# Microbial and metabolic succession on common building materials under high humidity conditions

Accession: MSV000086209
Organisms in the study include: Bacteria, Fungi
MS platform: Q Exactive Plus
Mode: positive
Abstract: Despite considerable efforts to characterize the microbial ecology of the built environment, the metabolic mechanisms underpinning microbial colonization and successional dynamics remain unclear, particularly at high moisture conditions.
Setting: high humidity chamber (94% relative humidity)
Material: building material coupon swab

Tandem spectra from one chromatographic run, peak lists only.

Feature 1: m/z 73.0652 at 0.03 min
73.065:100 55.055:18 56.050:14 70.343:9 54.977:9 55.992:9 70.446:8

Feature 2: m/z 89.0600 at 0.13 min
72.045:100 61.029:50 56.965:27 72.081:22 89.060:8

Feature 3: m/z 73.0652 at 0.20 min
73.065:100 56.050:19 55.055:18 60.260:10 64.990:9 51.593:8 54.415:8 53.953:8

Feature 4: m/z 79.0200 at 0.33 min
56.965:100 79.022:75 63.998:55 61.011:8 74.603:6 53.880:5

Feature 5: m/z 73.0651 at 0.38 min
73.065:100 55.055:27 61.849:7 64.201:6 56.050:6 66.032:6

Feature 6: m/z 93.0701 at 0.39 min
56.965:100 91.055:86 77.039:48 93.070:43 75.026:25

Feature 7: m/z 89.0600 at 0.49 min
72.045:100 61.029:75 56.965:17 72.081:16 89.060:11

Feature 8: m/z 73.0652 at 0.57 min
73.065:100 55.055:39 56.050:14 60.261:6 59.203:4 50.121:4 50.718:4

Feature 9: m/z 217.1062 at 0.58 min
69.070:100 217.105:99 155.070:97 173.080:90 111.117:66 129.069:47 111.044:46 176.984:20 83.050:19 89.060:17 101.060:11 55.055:11 132.995:10 131.001:10 91.055:9 158.973:6 130.979:5 73.065:5 149.012:4 147.080:4 95.086:4 67.055:4 199.096:4 57.070:3 148.990:3 128.951:3 114.972:3 83.086:3

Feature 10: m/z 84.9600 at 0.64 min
56.965:100 84.960:15 67.055:12 67.017:12

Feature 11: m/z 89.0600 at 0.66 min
72.045:100 61.029:64 56.965:24 72.081:21 89.060:8

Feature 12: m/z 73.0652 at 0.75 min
73.065:100 55.055:33 56.050:14 62.637:7 55.905:6 62.160:6

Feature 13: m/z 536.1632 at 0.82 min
299.061:100 281.051:42 149.045:41 73.047:24 344.975:15 167.055:13 221.084:10 415.035:10 369.082:7 397.489:7 510.268:7 142.052:7 203.151:7 287.688:6 143.906:6 70.981:5 62.981:5 88.076:5 91.058:5

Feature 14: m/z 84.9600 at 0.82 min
56.965:100 84.960:19 67.017:10 67.055:8

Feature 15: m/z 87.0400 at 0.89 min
56.965:100 70.066:54 59.050:32 79.018:10

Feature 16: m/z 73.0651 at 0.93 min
73.065:100 55.055:41 56.050:12 56.118:5 55.614:4

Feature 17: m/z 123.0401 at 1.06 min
86.993:100 105.003:68 68.983:28 79.018:14 87.994:10 100.024:7 106.004:6 56.965:6 82.014:6 88.023:5 70.013:5 81.070:3 79.055:3 69.983:3

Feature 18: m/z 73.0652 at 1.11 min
56.965:100 73.065:65 55.055:32 68.923:6 56.924:5 59.162:5

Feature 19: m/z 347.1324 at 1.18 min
214.917:100 232.927:71 186.923:15 84.960:14 235.008:14 216.951:12 250.937:11 104.107:10 234.961:10 299.044:8 309.242:7 243.057:7 198.013:6 127.008:6 75.027:6 51.908:5 80.039:5

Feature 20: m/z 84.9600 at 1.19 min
56.965:100 84.960:35 71.073:5 71.029:3

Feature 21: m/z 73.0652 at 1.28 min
58.066:100 56.965:79 59.074:45 73.065:17 64.322:11 63.257:10 53.760:9 51.701:7

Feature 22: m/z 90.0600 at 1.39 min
56.965:100 72.081:46 72.937:9 55.055:7

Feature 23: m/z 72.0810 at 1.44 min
72.081:100 55.055:59 57.058:24 56.050:9 53.039:5

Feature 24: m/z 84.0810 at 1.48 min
84.081:100 56.050:19 67.055:1 55.055:1 57.034:1

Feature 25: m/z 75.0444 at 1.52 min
57.034:100 56.965:26 75.044:8 63.900:4

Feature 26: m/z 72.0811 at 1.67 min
72.081:100 55.055:67 57.058:28 56.050:6 53.039:3 50.009:3

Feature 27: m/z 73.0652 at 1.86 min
73.065:100 55.055:14 56.050:13 52.938:6 69.560:6 67.379:6

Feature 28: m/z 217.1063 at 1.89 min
69.070:100 155.070:95 217.105:73 111.117:66 173.080:64 111.044:46 129.070:40 89.060:26 84.045:16 72.081:16 83.049:14 85.029:13 101.060:12 126.054:12 116.071:7 91.055:7 158.044:6 199.096:6 71.049:6 55.055:6 87.044:5 172.096:5 86.097:5 143.085:4 130.049:4 71.086:4 83.086:4 69.034:4

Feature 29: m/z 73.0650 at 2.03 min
73.065:100 56.050:31 55.055:31 60.551:7 50.634:7 53.721:6

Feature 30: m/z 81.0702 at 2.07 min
81.070:100 79.055:65 77.088:7 55.953:6

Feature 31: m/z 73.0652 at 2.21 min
73.065:100 55.055:45 56.050:20 70.042:9 57.034:8 53.258:7

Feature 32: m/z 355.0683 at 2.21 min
98.984:100 73.047:70 285.009:55 268.978:28 173.021:25 91.058:21 206.067:7 355.067:7 249.185:6 286.009:6 161.097:6 268.953:5 184.063:5 177.090:4 69.034:4 256.940:4 258.935:3 85.029:3 51.033:3 79.913:2 72.915:2

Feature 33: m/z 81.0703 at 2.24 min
81.070:100 79.055:74 53.039:5

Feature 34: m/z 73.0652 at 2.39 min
73.065:100 55.055:38 56.050:11 59.906:6 51.824:5

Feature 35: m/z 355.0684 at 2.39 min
73.047:100 98.984:82 285.008:69 91.058:42 268.977:30 206.067:30 173.020:27 257.009:23 228.978:13 200.983:8 269.978:8 280.949:7 355.068:6 286.010:6 336.974:5 90.019:4 224.077:4 69.034:4 72.915:4 193.818:3

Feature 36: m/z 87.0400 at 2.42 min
56.965:100 59.050:68 70.066:49 79.018:9

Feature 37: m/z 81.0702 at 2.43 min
81.070:100 79.055:72 53.039:4 70.017:3 70.917:3

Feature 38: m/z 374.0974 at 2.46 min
98.984:100 127.015:70 73.047:57 287.005:26 201.051:21 91.058:18 270.974:14 285.008:11 75.044:10 286.011:8 288.007:5 75.026:4 269.977:4 74.047:4 93.055:3 355.068:3 268.977:3 301.060:2 74.050:2

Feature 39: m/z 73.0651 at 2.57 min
73.065:100 55.055:41 56.050:11

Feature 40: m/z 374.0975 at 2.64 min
73.047:100 98.984:81 127.015:58 287.006:41 91.058:37 270.975:23 75.044:23 285.008:22 201.052:19 286.008:16 268.977:15 74.047:13 288.007:11 357.068:11 355.068:9 75.027:9 271.976:9 269.978:4 74.050:4 93.055:4 301.061:3 200.983:2 93.037:2 170.822:2

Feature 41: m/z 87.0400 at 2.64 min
56.965:100 59.050:48 70.066:29 69.034:12

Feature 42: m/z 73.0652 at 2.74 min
73.065:100 55.055:34 56.050:10 56.965:8 58.778:5 64.258:5 53.422:4

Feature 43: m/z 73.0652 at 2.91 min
73.065:100 55.055:36 56.050:15 56.965:8 59.056:5

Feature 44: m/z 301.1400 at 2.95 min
226.940:100 170.914:41 188.924:33 198.945:13 301.142:12 216.955:11 272.980:11 200.983:10 243.021:9 254.969:9 244.950:9 149.059:8 137.094:8 136.999:7 209.264:7 191.096:7 121.102:7 182.974:6 64.949:6 84.890:6

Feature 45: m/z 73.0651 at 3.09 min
73.065:100 55.055:46 56.050:10 69.208:5 54.757:5 53.003:5 69.856:5 60.590:4

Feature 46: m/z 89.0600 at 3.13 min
61.029:100 72.045:94 56.965:29 72.081:23 89.060:8

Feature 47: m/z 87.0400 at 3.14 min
56.965:100 70.066:40 59.050:40 79.018:9

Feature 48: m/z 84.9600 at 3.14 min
56.965:100 84.960:30 57.034:17 67.055:12 66.043:8

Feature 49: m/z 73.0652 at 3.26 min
73.065:100 55.055:35 56.965:10 56.050:9 60.261:7 69.027:6

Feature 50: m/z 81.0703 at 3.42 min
81.070:100 79.055:68

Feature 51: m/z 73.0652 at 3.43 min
73.065:100 55.055:28 56.050:10 56.965:9 69.070:7 53.416:7 54.022:6 71.255:6 51.332:6 51.091:4
